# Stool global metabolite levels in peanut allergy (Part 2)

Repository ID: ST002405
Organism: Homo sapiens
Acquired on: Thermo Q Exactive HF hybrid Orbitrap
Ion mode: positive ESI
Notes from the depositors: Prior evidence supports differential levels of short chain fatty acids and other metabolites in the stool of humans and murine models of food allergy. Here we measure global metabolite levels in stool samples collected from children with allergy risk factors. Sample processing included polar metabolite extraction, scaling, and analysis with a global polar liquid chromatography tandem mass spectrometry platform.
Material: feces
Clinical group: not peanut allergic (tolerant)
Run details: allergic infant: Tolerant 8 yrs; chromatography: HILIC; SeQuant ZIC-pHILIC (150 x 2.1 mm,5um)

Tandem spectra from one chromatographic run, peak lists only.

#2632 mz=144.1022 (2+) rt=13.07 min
56.050 10
68.189 8
68.195 10
73.980 10
77.943 9
79.055 64
81.071 210
83.833 10
86.362 12
96.224 11
96.592 10
105.797 9
107.876 10
109.066 98
121.790 10
126.092 96
127.075 16
144.102 999
154.832 11
154.847 8
159.070 10

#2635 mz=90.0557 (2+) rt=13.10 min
67.908 86
67.923 78
70.722 95
70.744 85
72.082 999
73.085 791
73.687 82
73.703 84
73.729 90
76.854 108
76.872 97
77.748 87
77.942 86
80.197 88
80.231 79
80.249 100
80.284 99
87.714 91
90.056 290
96.171 80
96.264 93
107.876 85

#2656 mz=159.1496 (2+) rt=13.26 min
57.034 49
69.071 84
70.066 75
72.082 78
86.061 75
86.097 999
142.123 664
159.149 963

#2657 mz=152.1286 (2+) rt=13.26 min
59.050 999
73.066 219
89.060 94
117.092 151
134.060 118
135.101 171

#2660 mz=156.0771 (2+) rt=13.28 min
82.053 51
83.061 143
93.045 77
95.061 80
110.072 999
125.035 53
156.077 353

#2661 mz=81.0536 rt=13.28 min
54.043 13
81.053 999

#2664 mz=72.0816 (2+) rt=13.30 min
55.055 36
57.059 6
58.937 5
72.082 999
76.915 6
80.300 7
86.365 5

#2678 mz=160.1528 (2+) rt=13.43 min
57.035 29
69.071 36
70.074 45
72.082 32
86.061 59
86.097 370
87.064 63
87.100 613
143.126 627
160.153 999

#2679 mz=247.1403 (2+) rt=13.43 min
70.066 522
71.050 22
114.066 35
115.051 24
115.087 43
116.071 155
132.077 102
133.097 88
158.093 70
159.077 77
202.118 44
229.130 56
247.140 999

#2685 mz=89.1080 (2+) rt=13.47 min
72.082 999

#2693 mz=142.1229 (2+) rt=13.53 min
54.122 38
57.035 92
69.071 353
74.061 182
77.937 40
79.586 42
86.061 347
86.097 925
142.123 999

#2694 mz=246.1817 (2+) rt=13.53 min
55.055 18
58.066 60
70.066 9
72.082 56
73.029 9
79.846 7
83.435 8
84.045 11
84.081 134
86.097 8
100.040 26
101.024 18
112.112 36
129.139 24
146.165 61
154.087 20
154.112 8
172.097 40
189.124 25
228.169 10
229.155 136
246.181 999

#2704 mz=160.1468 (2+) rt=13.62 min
57.034 67
58.038 41
69.071 46
70.074 82
86.061 77
86.097 658
87.064 68
87.100 999
104.127 41
142.123 41
143.126 906

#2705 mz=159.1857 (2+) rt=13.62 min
57.034 54
69.071 77
86.061 106
86.097 999
103.124 46
142.123 580

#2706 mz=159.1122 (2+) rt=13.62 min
57.034 67
69.071 87
86.061 94
86.097 999
103.123 46
142.123 547

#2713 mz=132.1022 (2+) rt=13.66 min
86.097 999

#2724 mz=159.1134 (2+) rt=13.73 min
57.034 60
69.071 77
86.061 105
86.097 999
103.124 44
142.123 592

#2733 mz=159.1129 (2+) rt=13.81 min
57.034 58
69.071 81
86.061 106
86.097 999
103.124 46
142.123 573

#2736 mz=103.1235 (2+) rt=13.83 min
69.071 80
86.097 999

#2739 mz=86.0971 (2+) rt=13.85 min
69.071 80
86.097 999

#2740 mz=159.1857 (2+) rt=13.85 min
57.034 46
69.071 57
86.061 121
86.097 999
103.123 51
142.123 696

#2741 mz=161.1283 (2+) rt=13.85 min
70.074 41
84.082 999
86.097 540
87.100 397
88.103 220
126.092 363
143.118 57
144.102 130
144.129 542
161.130 255

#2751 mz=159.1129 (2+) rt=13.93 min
57.034 52
69.071 89
86.061 82
86.097 999
142.123 503

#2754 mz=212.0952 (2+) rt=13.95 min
58.066 51
59.050 10
70.066 11
72.082 40
88.077 12
90.092 32
123.011 33
168.069 10
195.113 21
212.095 999

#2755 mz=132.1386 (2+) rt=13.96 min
55.055 175
60.082 380
73.066 153
86.097 261
132.139 999

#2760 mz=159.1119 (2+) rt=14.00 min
57.034 59
69.071 85
86.061 91
86.097 999
103.124 46
142.123 537

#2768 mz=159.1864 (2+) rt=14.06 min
57.034 55
69.071 75
86.061 104
86.097 999
103.124 45
142.123 588

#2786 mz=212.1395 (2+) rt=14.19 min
58.066 132
70.066 181
72.082 112
88.076 45
90.092 90
98.061 105
123.011 102
125.071 88
195.113 999
212.139 350

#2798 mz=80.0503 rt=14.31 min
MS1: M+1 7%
53.039 19
80.050 999

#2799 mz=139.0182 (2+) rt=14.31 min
56.966 999
70.694 186
72.886 162
76.035 166
77.738 184
77.938 216
79.306 174
79.347 240
79.377 271
82.912 196
82.944 214
86.362 216
86.722 203
86.758 221
90.689 168
90.802 173
90.809 168
95.217 173
95.224 172
107.880 171
110.438 221
151.146 161

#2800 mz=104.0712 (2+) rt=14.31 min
54.127 79
58.066 264
68.050 286
70.074 64
70.698 66
73.262 61
73.295 60
76.545 66
77.942 87
79.766 64
79.798 62
79.938 69
86.061 417
86.366 76
87.045 91
87.095 85
87.100 610
87.166 69
87.347 69
95.608 60
100.114 61
104.071 999

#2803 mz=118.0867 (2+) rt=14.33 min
55.055 129
72.082 999
118.087 136

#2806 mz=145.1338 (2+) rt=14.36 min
72.082 484
76.444 45
79.830 44
86.061 58
86.097 299
121.967 112
128.107 999
145.134 403

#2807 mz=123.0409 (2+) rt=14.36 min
58.937 98
59.118 66
60.212 74
70.392 69
70.499 77
76.564 83
76.576 89
76.738 66
77.945 76
79.938 105
79.965 72
79.994 91
82.015 132
87.400 74
87.427 71
87.523 76
95.817 71
95.928 79
96.064 79
100.025 999
118.036 351
138.126 66

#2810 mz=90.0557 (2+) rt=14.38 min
60.193 67
65.107 71
67.738 63
67.800 65
70.457 68
72.082 999
73.085 592
73.398 74
73.494 86
76.524 71
76.573 75
76.578 73
77.947 85
80.037 66
83.586 71
83.674 63
87.366 78
87.402 67
90.056 123
100.611 65
100.866 69
107.887 73

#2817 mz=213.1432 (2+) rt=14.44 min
70.066 129
71.069 60
98.061 66
99.064 46
126.074 46
196.116 999
213.143 329

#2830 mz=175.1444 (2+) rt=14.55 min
84.082 621
85.066 105
102.092 354
140.107 455
157.134 999
158.118 447
175.145 226

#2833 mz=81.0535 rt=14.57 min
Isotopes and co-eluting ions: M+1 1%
54.043 17
81.054 999

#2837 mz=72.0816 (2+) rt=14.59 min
55.055 27
58.937 6
72.082 999
73.732 5
77.945 6
80.244 6
83.819 5

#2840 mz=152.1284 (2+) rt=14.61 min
59.050 999
73.066 277
73.809 40
77.004 42
89.061 104
96.227 41
117.091 148
121.788 43
134.061 117
135.102 146

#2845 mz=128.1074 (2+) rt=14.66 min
55.055 42
60.045 114
69.071 471
70.906 30
72.046 131
73.890 41
73.913 37
73.921 30
77.067 47
77.947 38
80.458 40
80.532 28
82.066 181
84.066 35
86.097 690
87.930 29
87.936 34
92.072 34
107.887 28
111.956 32
121.792 30
128.107 999

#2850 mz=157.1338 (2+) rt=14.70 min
56.050 37
84.082 585
101.108 27
140.107 453
157.134 999

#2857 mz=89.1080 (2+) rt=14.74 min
72.082 999

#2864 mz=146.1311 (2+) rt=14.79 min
60.045 49
69.071 66
70.074 114
72.045 115
73.049 66
86.097 486
87.100 999
128.108 47
129.111 965

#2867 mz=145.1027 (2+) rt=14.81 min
60.045 48
69.071 108
72.045 141
86.097 999
128.107 770

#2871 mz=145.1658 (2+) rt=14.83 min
60.045 61
69.071 130
72.045 154
86.097 999
128.107 846

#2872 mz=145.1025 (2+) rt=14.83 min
60.045 53
69.071 105
72.045 164
86.097 999
128.107 811

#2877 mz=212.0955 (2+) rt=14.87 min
58.066 50
70.066 125
72.082 36
98.061 71
125.071 70
167.118 42
195.113 770
212.095 999

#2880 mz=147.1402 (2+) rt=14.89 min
62.050 46
69.071 93
73.048 46
74.049 97
86.097 824
87.100 470
88.104 331
130.113 848
147.140 999

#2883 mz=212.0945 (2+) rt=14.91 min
58.066 44
70.066 95
72.082 40
90.092 31
98.061 66
123.012 32
125.071 47
195.113 555
212.095 999

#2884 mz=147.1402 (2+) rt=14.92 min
69.071 92
70.074 80
73.048 42
74.049 44
86.097 795
87.100 475
88.098 58
88.104 417
107.878 35
130.113 879
147.139 999
154.288 37

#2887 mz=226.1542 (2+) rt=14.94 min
70.066 275
84.082 88
125.071 141
154.074 78
209.129 655
226.155 999

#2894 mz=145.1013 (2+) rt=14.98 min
60.045 50
69.071 137
72.045 139
86.097 999
128.107 688

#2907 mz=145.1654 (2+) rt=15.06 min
60.045 58
69.071 174
72.045 112
86.097 999
128.107 556

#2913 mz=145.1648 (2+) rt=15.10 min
60.045 57
69.071 140
72.045 128
86.097 999
128.107 655

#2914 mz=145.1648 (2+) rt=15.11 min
60.045 51
69.071 137
72.045 151
86.097 999
128.107 720

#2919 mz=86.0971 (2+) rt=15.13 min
69.071 100
86.097 999

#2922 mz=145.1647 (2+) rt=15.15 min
60.045 49
69.071 82
72.045 182
86.097 999
128.107 848

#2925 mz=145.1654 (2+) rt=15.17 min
60.045 57
69.071 140
72.045 143
86.097 999
128.107 712

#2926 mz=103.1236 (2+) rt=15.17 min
69.071 77
86.097 999

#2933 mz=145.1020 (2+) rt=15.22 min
60.045 56
69.071 139
72.045 129
86.097 999
128.107 646

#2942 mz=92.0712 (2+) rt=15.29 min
56.050 598
70.824 38
73.804 35
73.866 39
73.987 38
74.061 831
77.111 44
80.502 40
86.363 48
88.060 38
92.071 999
107.877 36

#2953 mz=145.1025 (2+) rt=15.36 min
60.045 48
69.071 130
72.045 126
86.097 999
128.107 679
